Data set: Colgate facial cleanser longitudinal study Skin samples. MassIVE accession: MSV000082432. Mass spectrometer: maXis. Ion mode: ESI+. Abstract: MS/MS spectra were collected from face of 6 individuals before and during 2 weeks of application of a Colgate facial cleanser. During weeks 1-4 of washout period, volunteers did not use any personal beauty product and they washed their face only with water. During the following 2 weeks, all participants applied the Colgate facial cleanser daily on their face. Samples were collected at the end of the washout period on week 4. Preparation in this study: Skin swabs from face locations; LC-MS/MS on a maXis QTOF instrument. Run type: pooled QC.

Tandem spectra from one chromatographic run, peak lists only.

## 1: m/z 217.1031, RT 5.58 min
above 25% of base peak: 217.105 | 5-25%: 116.030 141.013 188.020

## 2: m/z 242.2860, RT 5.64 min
above 25% of base peak: 242.287 | 5-25%: 85.099 162.997 196.106 200.196 205.124 206.187 212.203 | below 5%: 218.033

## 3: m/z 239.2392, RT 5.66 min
above 25% of base peak: 126.138 151.071 158.913 200.200 223.204 233.074

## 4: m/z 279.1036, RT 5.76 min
above 25% of base peak: 173.045 279.104 | 5-25%: 99.009 111.082 139.072 149.021 221.219 223.174 263.205 277.221

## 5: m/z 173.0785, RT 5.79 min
above 25% of base peak: 173.078 | 5-25%: 172.056 172.131

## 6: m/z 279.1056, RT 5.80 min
above 25% of base peak: 149.025 173.042 279.105 | 5-25%: 99.007 167.038 178.082 205.094 251.168 261.232 273.883

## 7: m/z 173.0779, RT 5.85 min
above 25% of base peak: 173.080 | 5-25%: 149.942

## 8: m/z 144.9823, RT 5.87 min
above 25% of base peak: 103.957 121.968 144.986 | 5-25%: 116.971 123.028 131.960

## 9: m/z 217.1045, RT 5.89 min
above 25% of base peak: 217.108 | 5-25%: 127.146 155.967

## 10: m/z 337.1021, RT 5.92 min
above 25% of base peak: 122.108 279.187 295.263 316.064 319.153 335.204 335.223 335.259

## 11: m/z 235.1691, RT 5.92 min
above 25% of base peak: 235.166 | 5-25%: 235.130 235.208

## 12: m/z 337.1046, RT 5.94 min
above 25% of base peak: 193.084 337.104 | 5-25%: 244.222 273.178 289.962 335.187

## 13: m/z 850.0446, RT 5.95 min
above 25% of base peak: 808.009 | 5-25%: 246.930 325.939 391.931 471.954 563.981 628.013 655.984 675.986 808.999

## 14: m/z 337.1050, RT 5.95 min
above 25% of base peak: 337.108 | 5-25%: 215.187 218.091 230.145 293.014 311.191 316.050 319.312 334.088 335.183

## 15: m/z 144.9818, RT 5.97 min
above 25% of base peak: 121.965 144.985 | 5-25%: 123.949 127.077 131.958

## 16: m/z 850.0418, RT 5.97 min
above 25% of base peak: 808.007 850.053 | 5-25%: 359.948 431.962 543.961 563.981 675.996 677.004 808.996 809.997

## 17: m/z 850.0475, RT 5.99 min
above 25% of base peak: 807.997 809.004 850.050 | 5-25%: 319.934 348.979 523.963 655.971 675.993 676.982 740.964

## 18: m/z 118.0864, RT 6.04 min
above 25% of base peak: 118.085 | 5-25%: 98.948

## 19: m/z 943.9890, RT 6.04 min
above 25% of base peak: 943.984 | 5-25%: 237.102 254.822 371.155 437.132 454.070 617.104 641.859 643.113 655.043

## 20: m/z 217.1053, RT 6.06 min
above 25% of base peak: 217.102 | 5-25%: 201.092

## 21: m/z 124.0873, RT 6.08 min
above 25% of base peak: 123.044 123.091 124.086 | 5-25%: 123.076 124.033

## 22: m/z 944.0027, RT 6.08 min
above 25% of base peak: 164.921 401.080 447.048 478.073 644.009 697.319 725.107 941.635

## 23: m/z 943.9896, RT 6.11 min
above 25% of base peak: 943.993 | 5-25%: 331.114 371.153 402.004 598.989 718.763 903.034 | below 5%: 671.048

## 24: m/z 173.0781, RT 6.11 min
above 25% of base peak: 173.080 | 5-25%: 168.914 | below 5%: 109.855

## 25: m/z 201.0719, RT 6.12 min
above 25% of base peak: 91.038 103.076 130.120 170.123 201.073

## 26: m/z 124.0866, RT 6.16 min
above 25% of base peak: 123.967 124.087 | 5-25%: 124.038

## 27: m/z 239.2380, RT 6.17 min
above 25% of base peak: 107.083

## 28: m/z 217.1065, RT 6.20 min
above 25% of base peak: 217.108 | 5-25%: 86.103 175.956

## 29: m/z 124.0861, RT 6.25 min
above 25% of base peak: 124.086 | 5-25%: 106.030

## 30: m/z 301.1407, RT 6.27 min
above 25% of base peak: 301.137 | 5-25%: 225.113 228.142 240.228 243.285 258.249 263.165 | below 5%: 256.940

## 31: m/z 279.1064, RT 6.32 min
above 25% of base peak: 99.009 149.021 151.116 173.045 205.092 233.148 | 5-25%: 206.091 211.094 240.228 277.212

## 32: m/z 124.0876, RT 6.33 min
above 25% of base peak: 123.089 124.087 | 5-25%: 123.046 123.969

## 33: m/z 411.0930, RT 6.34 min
above 25% of base peak: 411.096 | 5-25%: 139.074 172.058 181.046 235.101 275.076 328.802 329.189 331.211 371.221

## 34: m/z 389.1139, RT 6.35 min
above 25% of base peak: 209.017 223.061 225.042 226.044 299.062 | 5-25%: 147.046 167.026 267.007 269.255 387.246

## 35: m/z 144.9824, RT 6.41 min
above 25% of base peak: 121.965 144.980 | 5-25%: 103.955 | below 5%: 112.039 122.051 122.965 131.959

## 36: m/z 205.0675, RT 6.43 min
above 25% of base peak: 99.005 173.101 175.021

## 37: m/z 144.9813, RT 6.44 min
above 25% of base peak: 121.966 144.980

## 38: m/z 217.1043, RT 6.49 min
above 25% of base peak: 217.107 | 5-25%: 141.017 161.019 174.034 181.111

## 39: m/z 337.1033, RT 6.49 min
above 25% of base peak: 82.025 83.086 121.092 172.877 221.155 278.088 279.086 296.152 303.271 335.213

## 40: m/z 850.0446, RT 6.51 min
above 25% of base peak: 808.005 | 5-25%: 253.164 256.963 317.938 319.933 471.987 544.984 675.991 808.996 850.050

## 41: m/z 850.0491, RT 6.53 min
above 25% of base peak: 807.995 850.048 | 5-25%: 359.956 451.962 564.969 675.984 809.009 | below 5%: 318.026 339.943 655.983

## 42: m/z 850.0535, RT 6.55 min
above 25% of base peak: 807.996 850.046 | 5-25%: 246.005 246.932 411.941 462.996 563.969 655.960 675.984 808.997

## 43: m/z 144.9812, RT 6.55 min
above 25% of base peak: 121.965 144.980 | below 5%: 122.273

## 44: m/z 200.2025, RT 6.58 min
above 25% of base peak: 200.199 | 5-25%: 82.944 115.978

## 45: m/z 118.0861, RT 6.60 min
above 25% of base peak: 118.084 | 5-25%: 99.068

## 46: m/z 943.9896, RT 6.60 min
above 25% of base peak: 943.994 | 5-25%: 366.165 481.772 567.852 581.229 665.876 752.411 | below 5%: 368.242

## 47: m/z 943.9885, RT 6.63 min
above 25% of base peak: 943.994 | 5-25%: 197.079 197.117 325.152 602.120 605.956 | below 5%: 648.092 795.073 820.336

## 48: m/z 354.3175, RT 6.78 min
above 25% of base peak: 161.117 183.034 226.950 235.184 241.075 241.987 254.278 293.208 310.253 331.296

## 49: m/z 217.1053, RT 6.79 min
above 25% of base peak: 217.103 | 5-25%: 174.016 | below 5%: 158.959

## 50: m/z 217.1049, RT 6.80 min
above 25% of base peak: 217.103 | 5-25%: 165.091 169.988

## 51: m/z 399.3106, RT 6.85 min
above 25% of base peak: 399.312 | 5-25%: 199.070 240.951 270.055 296.301 299.164 308.307 397.210 397.290

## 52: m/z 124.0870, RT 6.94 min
above 25% of base peak: 124.085 | 5-25%: 106.028

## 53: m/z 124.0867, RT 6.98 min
above 25% of base peak: 124.087 | 5-25%: 123.079 123.961 124.046

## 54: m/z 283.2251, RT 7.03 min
above 25% of base peak: 283.223 | 5-25%: 165.162 242.109 243.232 247.251

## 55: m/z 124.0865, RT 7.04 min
above 25% of base peak: 124.084 | 5-25%: 123.964 124.040 | below 5%: 123.046 123.078 124.130

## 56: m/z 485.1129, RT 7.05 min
above 25% of base peak: 485.107 | 5-25%: 117.090 209.191 225.053 227.033 280.846 285.030 299.087 301.069 328.994

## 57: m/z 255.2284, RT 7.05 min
above 25% of base peak: 129.091 139.113 185.146 188.080 192.111 195.214 196.130 219.221 237.213 | 5-25%: 255.228

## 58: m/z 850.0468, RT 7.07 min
above 25% of base peak: 675.984 808.001 850.045 | 5-25%: 164.958 339.930 361.930 451.958 543.960 655.969 808.996

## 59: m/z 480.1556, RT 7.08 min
above 25% of base peak: 80.951 223.072 297.083 298.078 299.067 300.068 341.251 | 5-25%: 207.025 224.062 422.845

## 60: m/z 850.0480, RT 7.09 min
above 25% of base peak: 808.001 850.049 | 5-25%: 167.939 225.936 319.217 456.946 675.984 788.014 788.998 809.011
